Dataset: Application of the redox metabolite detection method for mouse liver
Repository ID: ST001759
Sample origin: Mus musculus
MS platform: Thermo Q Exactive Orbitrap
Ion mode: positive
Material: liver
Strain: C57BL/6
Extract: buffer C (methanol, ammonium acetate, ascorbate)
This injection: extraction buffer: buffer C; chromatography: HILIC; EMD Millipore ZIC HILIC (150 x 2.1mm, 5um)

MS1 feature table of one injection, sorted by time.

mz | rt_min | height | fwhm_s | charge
403.305 | 9.18 | 9.9e4 | 21 | -
699.577 | 9.18 | 8.9e4 | 10 | -
438.379 | 9.18 | 8.3e4 | 46 | -
214.180 | 9.18 | 5.9e4 | 36 | -
217.130 | 9.21 | 1.8e5 | 15 | -
126.059 | 9.21 | 1.6e5 | 22 | -
648.061 | 9.21 | 1.6e5 | 25 | -
415.042 | 9.21 | 1.2e5 | 35 | -
144.138 | 9.21 | 7.6e4 | 22 | -
520.084 | 9.23 | 1.8e5 | 7 | -
330.008 | 9.23 | 1.8e5 | 97 | -
247.092 | 9.23 | 1.4e5 | 12 | -
525.044 | 9.23 | 1.3e5 | 25 | -
235.169 | 9.23 | 8.4e4 | 36 | -
583.092 | 9.23 | 7.3e4 | 7 | -
340.393 | 9.23 | 6.9e4 | 54 | -
361.366 | 9.23 | 6.5e4 | 49 | -
707.605 | 9.25 | 1.9e5 | 10 | -
147.125 | 9.25 | 1.7e5 | 16 | -
130.058 | 9.25 | 1.3e5 | 15 | -
147.065 | 9.25 | 1.2e5 | 13 | -
128.082 | 9.25 | 1.1e5 | 16 | -
130.041 | 9.25 | 1.1e5 | 13 | -
246.022 | 9.25 | 1.0e5 | 16 | -
172.080 | 9.25 | 7.4e4 | 13 | -
647.134 | 9.25 | 7.1e4 | 6 | -
85.052 | 9.25 | 6.7e4 | 15 | -
246.091 | 9.25 | 4.5e4 | 9 | -
147.028 | 9.28 | 1.7e5 | 15 | -
130.011 | 9.28 | 1.6e5 | 15 | -
522.120 | 9.28 | 1.6e5 | 9 | -
73.902 | 9.28 | 1.1e5 | 12 | -
183.149 | 9.28 | 8.1e4 | 62 | -
286.113 | 9.28 | 8.0e4 | 12 | -
101.107 | 9.28 | 7.7e4 | 31 | -
298.039 | 9.28 | 7.7e4 | 13 | -
444.332 | 9.28 | 7.3e4 | 45 | -
256.013 | 9.28 | 7.3e4 | 29 | -
159.138 | 9.28 | 5.4e4 | 64 | -
129.102 | 9.28 | 5.2e4 | 46 | -
